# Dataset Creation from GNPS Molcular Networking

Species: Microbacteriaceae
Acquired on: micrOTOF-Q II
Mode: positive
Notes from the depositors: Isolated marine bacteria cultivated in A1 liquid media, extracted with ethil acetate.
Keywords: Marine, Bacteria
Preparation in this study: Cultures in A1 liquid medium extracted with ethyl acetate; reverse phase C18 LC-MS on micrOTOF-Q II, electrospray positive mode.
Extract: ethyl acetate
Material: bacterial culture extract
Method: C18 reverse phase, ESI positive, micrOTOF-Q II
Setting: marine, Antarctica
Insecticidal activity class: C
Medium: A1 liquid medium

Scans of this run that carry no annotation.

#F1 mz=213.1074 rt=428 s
```
(115.0530, 1000);
(116.0545, 153);
(140.0485, 136);
(195.0919, 56);
(141.0561, 44);
(113.0390, 35);
(167.0695, 29)
```

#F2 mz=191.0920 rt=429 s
```
(118.0592, 1000);
(107.0611, 681);
(102.0396, 660);
(120.0784, 649);
(137.0996, 553);
(135.0412, 532);
(91.0513, 521);
(174.0553, 521);
(147.0681, 415);
(130.0602, 394);
(103.0145, 383);
(105.0635, 383);
(117.0641, 372);
(133.0457, 372);
(170.0536, 340);
(106.0672, 319);
(122.0543, 298);
(116.0495, 287);
(141.0526, 266);
(96.0715, 213);
(97.0861, 192);
(110.0564, 181);
(109.1180, 128)
```

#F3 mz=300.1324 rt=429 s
```
(283.1082, 1000);
(282.1227, 178);
(284.1124, 162);
(130.0638, 80);
(300.1329, 76);
(167.0616, 44);
(265.0977, 38);
(132.0432, 35);
(140.0534, 23)
```

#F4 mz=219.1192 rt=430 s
```
(120.0781, 1000);
(103.0515, 871);
(91.0493, 153);
(113.0352, 127);
(121.0784, 125);
(104.0552, 103);
(128.0558, 77);
(146.0953, 60);
(105.0565, 45);
(118.0589, 33);
(102.0426, 31);
(117.0589, 30);
(132.0377, 22)
```

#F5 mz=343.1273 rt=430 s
```
(326.1146, 1000);
(313.1114, 947);
(341.1819, 882);
(324.1252, 641);
(130.0620, 541);
(327.1769, 512);
(136.0749, 483);
(115.0466, 476);
(278.0751, 429);
(288.0947, 424);
(108.0346, 418);
(103.0488, 382);
(120.0426, 359);
(325.1192, 359);
(272.0909, 341);
(336.1198, 318);
(128.0727, 312);
(315.1171, 306);
(91.0436, 300);
(273.0955, 300);
(192.0948, 282);
(309.0744, 282);
(318.1318, 282);
(323.2836, 282);
(97.0705, 265);
(163.1042, 265);
(117.0482, 253);
(289.0950, 253)
```

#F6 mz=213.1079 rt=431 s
```
(115.0528, 1000);
(140.0484, 166);
(116.0550, 140);
(195.0944, 55);
(167.0699, 43);
(141.0565, 43);
(142.0625, 27);
(113.0360, 26)
```

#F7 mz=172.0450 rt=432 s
```
(112.0209, 1000);
(126.0328, 899);
(113.0253, 544);
(127.0354, 276);
(99.0212, 248);
(115.0459, 121);
(114.0343, 93);
(128.0257, 59);
(89.0387, 44);
(103.0492, 42);
(130.0413, 40);
(98.0016, 37);
(97.0085, 34);
(100.0775, 32);
(102.0268, 32);
(117.0466, 27);
(144.0365, 25);
(104.0488, 24);
(124.0119, 21);
(100.0251, 21)
```

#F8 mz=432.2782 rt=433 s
```
(415.2518, 1000);
(340.1266, 332);
(394.1417, 314);
(125.0721, 295);
(430.1768, 251);
(413.1265, 236);
(108.0425, 216);
(282.1181, 216);
(388.1578, 197);
(300.1420, 170);
(395.1343, 162);
(416.2457, 162);
(276.0941, 157);
(104.0435, 152);
(284.1024, 150);
(134.0834, 147);
(281.0958, 147);
(283.1866, 147);
(396.1566, 145);
(417.1228, 145);
(126.0304, 142);
(270.0833, 142);
(111.0593, 138);
(116.0409, 138);
(294.1248, 138);
(118.1051, 135);
(259.0446, 133);
(261.1289, 133)
```

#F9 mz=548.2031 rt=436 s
```
(261.1166, 1000);
(120.0447, 612);
(288.0911, 555);
(546.1757, 394);
(158.0578, 388);
(291.1180, 310);
(289.1253, 270);
(286.1048, 267);
(325.1438, 259);
(530.2505, 250);
(300.1379, 236);
(290.0980, 221);
(283.1119, 218);
(333.0424, 216);
(273.1733, 210);
(100.0735, 201);
(533.2308, 198);
(506.1552, 190);
(263.1388, 187);
(294.1260, 184);
(327.1545, 184);
(515.1950, 178);
(287.2130, 170);
(264.0854, 167);
(405.1551, 158);
(416.6935, 158);
(111.0396, 152);
(532.2558, 152)
```

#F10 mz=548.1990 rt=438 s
```
(261.1183, 1000);
(288.0967, 721);
(286.1110, 702);
(546.1989, 639);
(120.0673, 394);
(290.0973, 367);
(530.2399, 357);
(545.2250, 348);
(262.1151, 341);
(528.1598, 321);
(291.1351, 292);
(330.1043, 262);
(300.1379, 256);
(282.1000, 249);
(270.0723, 229);
(105.0365, 226);
(287.1274, 226);
(531.2429, 226);
(312.1421, 207);
(273.1080, 203);
(103.0436, 193);
(316.0655, 193);
(529.1180, 193);
(455.1426, 187);
(301.0614, 184);
(374.0841, 180);
(266.0402, 171);
(284.0877, 171)
```

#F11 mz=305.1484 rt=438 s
```
(305.1489, 1000);
(287.1404, 287);
(125.0685, 284);
(269.1236, 265);
(120.0406, 252);
(288.1404, 133);
(121.0766, 125);
(107.0539, 92);
(262.1214, 69);
(270.1208, 63);
(130.0604, 50);
(285.1144, 49);
(286.1104, 49);
(119.0581, 48);
(108.0601, 47);
(104.0561, 45);
(114.0463, 39);
(133.0745, 38);
(103.0447, 36);
(165.0890, 31);
(261.1128, 30);
(112.0378, 29);
(93.0440, 28);
(111.0429, 28);
(106.0561, 27);
(303.1169, 26);
(122.0446, 26);
(260.1222, 23)
```

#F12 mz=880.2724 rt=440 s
```
(333.0505, 1000);
(576.1556, 782);
(575.1659, 702);
(361.0531, 689);
(577.1600, 557);
(334.0518, 444);
(335.0546, 363);
(640.1698, 290);
(623.1597, 274);
(610.1746, 254);
(318.0422, 226);
(402.0692, 214);
(495.0266, 214);
(593.1493, 210);
(356.0681, 206);
(315.0413, 202);
(278.0872, 198);
(362.0622, 198);
(639.1423, 198);
(385.0380, 194);
(638.1781, 194);
(353.0379, 190);
(316.0493, 185);
(363.0362, 185);
(281.0237, 181);
(349.0459, 173);
(612.1677, 173);
(659.1608, 165)
```

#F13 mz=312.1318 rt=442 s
```
(283.1072, 1000);
(312.1310, 328);
(130.0647, 82);
(282.1187, 55);
(279.1044, 55);
(284.1332, 52);
(269.1245, 49);
(295.1246, 48);
(310.1301, 43);
(265.1023, 34);
(115.0532, 33);
(277.1172, 30);
(211.0849, 24);
(266.1368, 22);
(107.0498, 20);
(294.1317, 20)
```

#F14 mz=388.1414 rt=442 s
```
(388.1384, 1000);
(355.1884, 77);
(108.0462, 69);
(386.1440, 59);
(91.0506, 59);
(107.0483, 33);
(324.1392, 30);
(371.1849, 23);
(257.1180, 23);
(333.0770, 23);
(280.1441, 21);
(105.0313, 21);
(370.1325, 21);
(96.0408, 19);
(97.0648, 19);
(340.1122, 19);
(169.0787, 18);
(369.1602, 18);
(288.0992, 18);
(352.1293, 18);
(101.0154, 18);
(319.1631, 18);
(351.1388, 17);
(273.0683, 16);
(92.0537, 16);
(123.0617, 16);
(126.0445, 16);
(130.0581, 16)
```

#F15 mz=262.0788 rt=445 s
```
(120.0793, 1000);
(103.0514, 614);
(114.0545, 146);
(121.0806, 105);
(104.0553, 43);
(98.0468, 39);
(91.0474, 38);
(93.0636, 33);
(131.0513, 28);
(113.0398, 27);
(105.0548, 25);
(118.0611, 25);
(115.0525, 24);
(97.0297, 23);
(170.0652, 22)
```

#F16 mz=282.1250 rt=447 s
```
(262.0876, 1000);
(280.1101, 890);
(263.0938, 819);
(264.0837, 382);
(130.0634, 294);
(265.1052, 177);
(103.0477, 158);
(267.1182, 156);
(131.0478, 140);
(254.1252, 140);
(146.0585, 135);
(115.0527, 133);
(155.0767, 130);
(266.0999, 128);
(107.0461, 124);
(117.0525, 107);
(91.0504, 99);
(253.1295, 96);
(97.0434, 94);
(109.0882, 93);
(111.0715, 91);
(154.0699, 88);
(93.0611, 86);
(121.0498, 86);
(120.0395, 85);
(105.0471, 83);
(136.0579, 83);
(176.0485, 81)
```

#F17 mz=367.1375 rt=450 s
```
(367.1412, 1000);
(348.1350, 469);
(98.0592, 453);
(335.1056, 446);
(166.0737, 353);
(114.0566, 292);
(349.1312, 201);
(307.1117, 191);
(116.1006, 174);
(107.0466, 171);
(365.1679, 133);
(320.1344, 127);
(298.1111, 125);
(149.0465, 113);
(351.1288, 91);
(136.0615, 89);
(167.0763, 89);
(124.0480, 85);
(310.1046, 77);
(311.1362, 76);
(289.1410, 76);
(142.0454, 70);
(338.1502, 69);
(110.0435, 69);
(293.1252, 68);
(346.0634, 67);
(132.0378, 63);
(336.1109, 53)
```

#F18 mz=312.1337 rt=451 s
```
(283.1057, 1000);
(266.1275, 590);
(310.1392, 363);
(130.0607, 329);
(295.1335, 298);
(293.1386, 270);
(294.1169, 181);
(249.0963, 180);
(116.0449, 178);
(284.1322, 154);
(271.1169, 151);
(269.0979, 143);
(91.0486, 134);
(102.0837, 132);
(162.0503, 132);
(264.1213, 132);
(110.0607, 121);
(277.0879, 118);
(296.1092, 118);
(292.1164, 117);
(123.0615, 106);
(146.0714, 104);
(141.0730, 101);
(156.0457, 101);
(158.0760, 97);
(282.1520, 92);
(119.0440, 89);
(92.0511, 81)
```

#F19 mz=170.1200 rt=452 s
```
(115.0526, 1000);
(100.1072, 452);
(141.0503, 387);
(99.0853, 363);
(102.0449, 347);
(94.0468, 339);
(124.1039, 331);
(126.0314, 331);
(122.0515, 282);
(112.0178, 274);
(136.0839, 202);
(112.1311, 194);
(91.0006, 169);
(130.0749, 56)
```

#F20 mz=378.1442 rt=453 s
```
(378.1446, 1000);
(361.1319, 126);
(315.1094, 110);
(360.1359, 78);
(343.1136, 57);
(362.1268, 47);
(288.0977, 41);
(376.1551, 40);
(331.1105, 34);
(359.1358, 34);
(342.0962, 33);
(115.0452, 31);
(305.1304, 31);
(116.0466, 29);
(272.1076, 29);
(313.1031, 27);
(335.1084, 26);
(262.1148, 25);
(300.1326, 25);
(312.1455, 25);
(332.1505, 25);
(319.1517, 23);
(123.0568, 21);
(358.1198, 21);
(308.0803, 20);
(317.1253, 20);
(316.1390, 20);
(283.1224, 19)
```

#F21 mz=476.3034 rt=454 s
```
(300.1321, 1000);
(459.2764, 815);
(301.1305, 424);
(282.1219, 419);
(474.1759, 222);
(133.0825, 190);
(461.2764, 150);
(415.2406, 149);
(327.1949, 110);
(457.1500, 104);
(460.2675, 100);
(313.1110, 99);
(283.1293, 96);
(132.0741, 88);
(458.1737, 87);
(289.1409, 79);
(302.1371, 73);
(371.2438, 70);
(377.1249, 69);
(265.1269, 67);
(333.1232, 66);
(285.0382, 65);
(260.1033, 64);
(443.1706, 62);
(157.0799, 61);
(221.1519, 60);
(303.1188, 60);
(286.0787, 59)
```

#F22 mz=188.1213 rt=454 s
```
(117.0619, 1000);
(100.1073, 659);
(116.0483, 557);
(115.0468, 533);
(91.0490, 408);
(105.0636, 345);
(128.0551, 282);
(107.1053, 235);
(93.0654, 212);
(125.0987, 200);
(104.0430, 177);
(118.0708, 173);
(131.0664, 145);
(129.0358, 125);
(106.0318, 122);
(109.0928, 98);
(91.9668, 82);
(120.0397, 75);
(169.1484, 55);
(170.0522, 55);
(117.1408, 35)
```

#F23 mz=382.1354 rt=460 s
```
(261.0828, 1000);
(91.0498, 327);
(107.0469, 327);
(380.1544, 320);
(363.1362, 296);
(366.1133, 296);
(299.0671, 216);
(354.1533, 213);
(340.0931, 198);
(362.1524, 187);
(130.0629, 185);
(348.1386, 159);
(319.1220, 155);
(258.1400, 153);
(364.1643, 148);
(287.0752, 146);
(133.0526, 144);
(346.1277, 142);
(110.0617, 133);
(317.0769, 129);
(274.1028, 126);
(345.1322, 126);
(270.0855, 122);
(352.1576, 118);
(111.0424, 113);
(279.0818, 111);
(134.0992, 107);
(294.0564, 105)
```

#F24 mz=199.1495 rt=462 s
```
(126.1243, 1000);
(115.0508, 201);
(100.0789, 183);
(109.0450, 167);
(113.0289, 159);
(117.0506, 135);
(171.1567, 122);
(104.0459, 109);
(95.0089, 100);
(112.0730, 95);
(101.0767, 85);
(129.0892, 84);
(145.0607, 84);
(127.1411, 80);
(119.0859, 76);
(155.0571, 76);
(128.0576, 72);
(136.0929, 72);
(109.0967, 71);
(172.1518, 71);
(101.9907, 69);
(110.0763, 69);
(134.0900, 69);
(136.0165, 69);
(142.0376, 69);
(135.0862, 68);
(138.0492, 63);
(154.1200, 61)
```

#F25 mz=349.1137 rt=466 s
```
(349.1180, 1000);
(123.0774, 872);
(124.0754, 118);
(288.1156, 76);
(347.1408, 74);
(108.0605, 71);
(333.1072, 62);
(330.1252, 56);
(103.0557, 49);
(280.1050, 44);
(329.0882, 43);
(311.1615, 43);
(120.0437, 41);
(287.1015, 41);
(331.1143, 40);
(330.2260, 39);
(292.1079, 37);
(105.0301, 35);
(136.0584, 31);
(286.0766, 31);
(97.0430, 29);
(109.0520, 29);
(305.1678, 28);
(301.0596, 28);
(95.0191, 27);
(304.0801, 27);
(273.1299, 26);
(283.0717, 26)
```

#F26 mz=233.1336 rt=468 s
```
(115.0524, 1000);
(103.0511, 468);
(107.0541, 375);
(130.0690, 322);
(98.0928, 283);
(111.0396, 254);
(122.0591, 249);
(132.0648, 239);
(106.0655, 234);
(170.0978, 224);
(94.0542, 215);
(109.0994, 210);
(95.0660, 195);
(110.0689, 181);
(145.0672, 181);
(148.0697, 181);
(104.0680, 171);
(116.0544, 161);
(118.0580, 156);
(123.0476, 146);
(144.0855, 132);
(119.1498, 112);
(132.8642, 98);
(89.0778, 88);
(113.9196, 78);
(130.1733, 63);
(105.0450, 54);
(155.0596, 39)
```

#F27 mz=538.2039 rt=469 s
```
(538.2081, 1000);
(474.1966, 355);
(328.0707, 345);
(310.0636, 306);
(277.1501, 302);
(536.2166, 262);
(492.2055, 234);
(510.2128, 198);
(464.1372, 163);
(330.1043, 155);
(311.0796, 145);
(305.0837, 139);
(325.1101, 136);
(262.1306, 132);
(306.1075, 118);
(329.0952, 118);
(264.0559, 115);
(308.1005, 115);
(436.1388, 115);
(298.1062, 110);
(303.0966, 106);
(300.1302, 105);
(446.1946, 103);
(110.0984, 102);
(350.1702, 100);
(292.0938, 96);
(520.1955, 96);
(327.1257, 92)
```

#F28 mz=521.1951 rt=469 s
```
(493.2072, 1000);
(329.0752, 706);
(312.1317, 473);
(311.0779, 457);
(352.1003, 419);
(494.2123, 265);
(516.2189, 257);
(519.1852, 228);
(476.1821, 185);
(309.0978, 176);
(345.1316, 160);
(300.1198, 157);
(353.0914, 154);
(277.1447, 145);
(314.0885, 137);
(502.2035, 132);
(518.1758, 128);
(293.0915, 125);
(313.1205, 121);
(505.1815, 120);
(308.0991, 119);
(392.1296, 119);
(310.1252, 113);
(504.1862, 103);
(283.1000, 99);
(518.3267, 99);
(270.0752, 97);
(281.0566, 97)
```

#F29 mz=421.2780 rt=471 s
```
(114.0898, 1000);
(211.1498, 834);
(138.1261, 547);
(154.0724, 223);
(98.0553, 117);
(212.1521, 105);
(183.1505, 102);
(127.0838, 99);
(155.1537, 77);
(110.0588, 64);
(166.1228, 63);
(115.0936, 55);
(139.1295, 41)
```

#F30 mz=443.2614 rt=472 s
```
(274.1520, 1000);
(441.2025, 739);
(408.1437, 354);
(233.1228, 293);
(409.1485, 291);
(425.1692, 241);
(310.1243, 214);
(300.1286, 212);
(114.0837, 189);
(109.0311, 187);
(301.0793, 185);
(338.1917, 180);
(423.1421, 180);
(427.1290, 178);
(279.0952, 171);
(312.1762, 162);
(284.1334, 155);
(303.0724, 155);
(322.0894, 155);
(440.1850, 151);
(285.1785, 146);
(289.1198, 140);
(428.1495, 137);
(410.1292, 135);
(320.1431, 133);
(426.1720, 133);
(125.0645, 131);
(334.0927, 128)
```

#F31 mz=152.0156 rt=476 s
```
(97.0082, 1000);
(152.0183, 781);
(94.0422, 326);
(133.9999, 318);
(125.0003, 288);
(102.9252, 193);
(108.0496, 193);
(124.0015, 189);
(93.0273, 185);
(135.0215, 185);
(107.9755, 180);
(123.0723, 159);
(99.0033, 146);
(94.9895, 124);
(108.9889, 112);
(109.1137, 103);
(111.1485, 90);
(96.1324, 69);
(111.0498, 56)
```

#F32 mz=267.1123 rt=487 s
```
(265.0939, 1000);
(140.0663, 462);
(131.0640, 405);
(121.0713, 380);
(55.0488, 367);
(99.0483, 367);
(105.0636, 348);
(180.0372, 323);
(132.0584, 317);
(108.0614, 310);
(109.0911, 304);
(152.0159, 304);
(106.0701, 298);
(103.0570, 285);
(124.0931, 285);
(262.9777, 266);
(102.0461, 253);
(167.0583, 247);
(101.0504, 241);
(158.0533, 234);
(106.0265, 221);
(113.0086, 221);
(94.0543, 196);
(135.0837, 183);
(125.0966, 165);
(129.8967, 165);
(95.0620, 158);
(249.1083, 152)
```

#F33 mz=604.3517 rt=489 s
```
(604.3479, 1000);
(587.3304, 443);
(328.1384, 349);
(602.3140, 283);
(282.1174, 245);
(602.1840, 215);
(276.0966, 203);
(377.1346, 203);
(334.1437, 193);
(588.3207, 191);
(274.1070, 184);
(287.1406, 179);
(341.1474, 179);
(376.1341, 179);
(299.1059, 175);
(329.1101, 167);
(111.0485, 163);
(359.1680, 160);
(465.1477, 160);
(585.2073, 160);
(302.0239, 156);
(345.0941, 153);
(356.1270, 151);
(390.1458, 151);
(451.1327, 151);
(312.1053, 149);
(589.1886, 149);
(275.1203, 144)
```

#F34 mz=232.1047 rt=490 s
```
(110.0588, 1000);
(115.0524, 470);
(121.0273, 329);
(138.0554, 276);
(107.0414, 198);
(103.0515, 176);
(131.0499, 176);
(129.0616, 149);
(134.0697, 99);
(116.0581, 98);
(128.0463, 91);
(120.0859, 88);
(91.0483, 86);
(142.1525, 85);
(144.0802, 85);
(139.0613, 82);
(104.0442, 79);
(132.0673, 79);
(215.1804, 79);
(106.0779, 74);
(95.0180, 72);
(142.0723, 71);
(113.0714, 69);
(106.0300, 68);
(109.0716, 68);
(124.0769, 68);
(130.0660, 68);
(102.0412, 65)
```

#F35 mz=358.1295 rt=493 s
```
(356.1432, 1000);
(103.0486, 656);
(340.1505, 637);
(341.1556, 600);
(108.0758, 530);
(105.0382, 526);
(342.1767, 512);
(339.1097, 461);
(137.0473, 410);
(297.1198, 386);
(106.0644, 367);
(310.1700, 326);
(282.1093, 321);
(338.1346, 307);
(329.1231, 302);
(311.1946, 298);
(312.1124, 293);
(294.0863, 270);
(110.0807, 265);
(323.1136, 265);
(313.1016, 256);
(315.1876, 251);
(119.0445, 247);
(133.0663, 247);
(300.0808, 242);
(109.0437, 237);
(322.1350, 233);
(136.0805, 228)
```

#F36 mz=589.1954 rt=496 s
```
(493.2135, 1000);
(587.2092, 854);
(494.2053, 647);
(379.1257, 586);
(378.1481, 561);
(285.0609, 531);
(397.0555, 515);
(337.0081, 485);
(303.0897, 475);
(526.1784, 465);
(382.1141, 439);
(283.0679, 419);
(340.1339, 389);
(311.0679, 384);
(586.2972, 379);
(297.1301, 364);
(327.0940, 364);
(365.1205, 359);
(299.0683, 354);
(328.1284, 354);
(354.0912, 354);
(367.1248, 354);
(366.1467, 344);
(282.1230, 339);
(570.2023, 333);
(333.1038, 328);
(557.2363, 318);
(571.2226, 318)
```

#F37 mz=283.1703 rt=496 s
```
(267.1112, 1000);
(130.0662, 214);
(106.0592, 105);
(281.1311, 90);
(94.0627, 86);
(140.0469, 62);
(131.0637, 55);
(115.0448, 49);
(103.0513, 48);
(265.1360, 47);
(121.0711, 43);
(167.0683, 42);
(102.0421, 40);
(120.0506, 39);
(266.1464, 30);
(118.0978, 29);
(92.0480, 29);
(176.1319, 28);
(100.1012, 27);
(119.0465, 27);
(145.0704, 27);
(266.0366, 27);
(96.0488, 25);
(107.0476, 25);
(175.0550, 25);
(112.1096, 25);
(117.0486, 25);
(217.8697, 25)
```

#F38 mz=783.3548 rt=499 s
```
(591.2253, 1000);
(573.2127, 584);
(574.1952, 503);
(592.2177, 409);
(329.1400, 329);
(287.1039, 325);
(614.2324, 318);
(347.0854, 280);
(288.1112, 252);
(456.1971, 248);
(300.1552, 231);
(479.0960, 220);
(481.1198, 220);
(574.3751, 217);
(573.3945, 203);
(424.1797, 192);
(273.1158, 189);
(449.1647, 189);
(563.1649, 189);
(325.1449, 185);
(365.1278, 185);
(576.0970, 185);
(386.1363, 182);
(478.2819, 182);
(383.1794, 178);
(601.1290, 175);
(270.1159, 171);
(293.0817, 171)
```

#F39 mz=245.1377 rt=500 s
```
(120.0789, 1000);
(103.0512, 639);
(98.0534, 233);
(154.0739, 185);
(121.0791, 110);
(105.0675, 76);
(91.0506, 62);
(153.0686, 60);
(112.0231, 47);
(104.0568, 47);
(97.0655, 38);
(125.0704, 37);
(137.0699, 33);
(131.0481, 25);
(99.0611, 23);
(102.0427, 22);
(126.0653, 21);
(93.0651, 21)
```

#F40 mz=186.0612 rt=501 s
```
(113.0277, 1000);
(112.0207, 982);
(144.0457, 430);
(126.0291, 220);
(98.0003, 125);
(99.0213, 124);
(101.0260, 76);
(114.0170, 70);
(114.0711, 69);
(105.0317, 56);
(106.0654, 56);
(94.0474, 54);
(186.0643, 47);
(91.0437, 46);
(100.0355, 45);
(115.0519, 45);
(95.0517, 42);
(128.0476, 40);
(184.1100, 30);
(143.9690, 28)
```

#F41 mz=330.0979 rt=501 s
```
(108.0427, 1000);
(103.0512, 659);
(131.0464, 542);
(330.0957, 332);
(159.0405, 303);
(126.0533, 152);
(104.0534, 115);
(312.0897, 86);
(130.0617, 83);
(109.0479, 73);
(187.0328, 50);
(282.1243, 49);
(105.0352, 47);
(313.1027, 45);
(328.1370, 44);
(107.0500, 44);
(132.0492, 42);
(160.0420, 41);
(149.0683, 36);
(117.0363, 35);
(158.0636, 34);
(269.1408, 31);
(284.1364, 31);
(301.1398, 28);
(120.0448, 27);
(283.1318, 27);
(146.0562, 27);
(118.0607, 26)
```

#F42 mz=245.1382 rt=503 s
```
(120.0786, 1000);
(103.0513, 736);
(98.0533, 217);
(154.0730, 160);
(121.0821, 85);
(112.0251, 70);
(91.0496, 68);
(125.0691, 61);
(105.0676, 56);
(104.0564, 54);
(153.0665, 50);
(97.0402, 49);
(137.0720, 43);
(131.0474, 37);
(126.0619, 27);
(102.0435, 25);
(93.0631, 24);
(118.0673, 23);
(155.0743, 21)
```

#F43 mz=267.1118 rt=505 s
```
(108.0401, 1000);
(126.0510, 597);
(140.0462, 326);
(115.0564, 279);
(106.0585, 252);
(134.0703, 221);
(123.0317, 209);
(95.0619, 205);
(113.0769, 198);
(154.0575, 194);
(162.0344, 194);
(130.0676, 182);
(103.0509, 178);
(149.0658, 174);
(147.0645, 171);
(265.1048, 171);
(93.0516, 167);
(152.1157, 167);
(150.0905, 151);
(94.0538, 147);
(125.0421, 139);
(122.0607, 136);
(131.0460, 136);
(128.0582, 128);
(139.0476, 124);
(160.0674, 124);
(143.0706, 109);
(109.0870, 105)
```

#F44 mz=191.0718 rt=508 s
```
(117.0527, 1000);
(106.0591, 794);
(105.0461, 625);
(134.0541, 456);
(130.0727, 425);
(107.0326, 387);
(91.0502, 369);
(146.0590, 363);
(162.0537, 294);
(118.0777, 288);
(115.0522, 269);
(97.0326, 256);
(120.0686, 256);
(133.0523, 250);
(116.0521, 244);
(129.0361, 244);
(148.0802, 244);
(127.0242, 238);
(132.0453, 231);
(121.0587, 219);
(109.0235, 213);
(103.0411, 206);
(110.0554, 200);
(102.0284, 194);
(63.0365, 181);
(93.0576, 131);
(104.0531, 106);
(144.0357, 62)
```

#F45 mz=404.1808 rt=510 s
```
(288.1318, 1000);
(125.0678, 444);
(289.1350, 138);
(298.1083, 80);
(386.1512, 75);
(368.1514, 58);
(122.0643, 47);
(402.1686, 44);
(108.0788, 40);
(388.1354, 38);
(285.1175, 36);
(372.1120, 35);
(342.1324, 34);
(115.0520, 33);
(300.1218, 31);
(314.1419, 31);
(137.0611, 31);
(132.0382, 30);
(126.0740, 30);
(320.1190, 29);
(283.2128, 27);
(299.1068, 27);
(128.0486, 27);
(328.0871, 27);
(155.0997, 25);
(375.1799, 24);
(402.2582, 24);
(121.0474, 24)
```

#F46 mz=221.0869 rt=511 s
```
(95.0093, 1000);
(120.0704, 192);
(109.0318, 111);
(107.0584, 102);
(108.0331, 98);
(135.0841, 90);
(106.0609, 74);
(115.0709, 71);
(130.0641, 71);
(103.0438, 63);
(118.0605, 61);
(116.0466, 60);
(101.0188, 49);
(119.0697, 49);
(124.9932, 49);
(145.0713, 46);
(96.0288, 46);
(146.0755, 46);
(110.0334, 40);
(89.0344, 38);
(105.0414, 38);
(159.1028, 37);
(111.0389, 36);
(129.0595, 36);
(98.0574, 34);
(176.0267, 34);
(149.0793, 32);
(137.0591, 30)
```

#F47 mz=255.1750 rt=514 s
```
(130.1214, 1000);
(111.0409, 664);
(109.0258, 507);
(112.1096, 356);
(97.0592, 151);
(140.1081, 121);
(126.0341, 116);
(95.0508, 112);
(131.1215, 100);
(253.1284, 79);
(116.0844, 75);
(124.0553, 73);
(114.1183, 71);
(121.0708, 68);
(99.0518, 67);
(147.0848, 66);
(158.1094, 65);
(98.0603, 60);
(105.0484, 60);
(115.0420, 58);
(145.0470, 58);
(139.0770, 53);
(107.0438, 52);
(182.0225, 50);
(123.0773, 49);
(134.0620, 49);
(108.0766, 47);
(102.0531, 46)
```

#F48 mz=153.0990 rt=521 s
```
(97.0342, 1000);
(106.0635, 842);
(95.0621, 480);
(123.0510, 431);
(121.0684, 376);
(137.0406, 292);
(124.0641, 287);
(138.0625, 267);
(134.0533, 262);
(107.0727, 238);
(110.0401, 228);
(105.0430, 188);
(120.0331, 163);
(125.0701, 163);
(92.0434, 158);
(96.0905, 124);
(96.0419, 109);
(126.9185, 79)
```

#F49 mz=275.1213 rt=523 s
```
(107.0483, 1000);
(115.0551, 157);
(169.0777, 75);
(108.0585, 40);
(116.0548, 34);
(273.1154, 33);
(111.0888, 30);
(257.1450, 27);
(170.1073, 23);
(142.0770, 22);
(131.0559, 22);
(118.0715, 20)
```

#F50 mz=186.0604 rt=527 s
```
(126.0362, 1000);
(112.0196, 184);
(99.0228, 184);
(113.0284, 93);
(127.0380, 83);
(97.0052, 60);
(128.0336, 48);
(100.0226, 33)
```

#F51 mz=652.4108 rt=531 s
```
(635.3817, 1000);
(652.4139, 883);
(636.3845, 510);
(311.1366, 177);
(436.2327, 161);
(313.1138, 157);
(312.1286, 151);
(306.1240, 138);
(419.1687, 131);
(438.1719, 129);
(309.1859, 128);
(436.0988, 123);
(367.1523, 120);
(107.0416, 119);
(322.1013, 117);
(633.2497, 113);
(315.0765, 110);
(396.1870, 109);
(133.0820, 108);
(435.1507, 108);
(397.2559, 104);
(357.1332, 100);
(369.1884, 99);
(283.1056, 95);
(354.1419, 95);
(366.1076, 95);
(484.2243, 95);
(287.0960, 92)
```
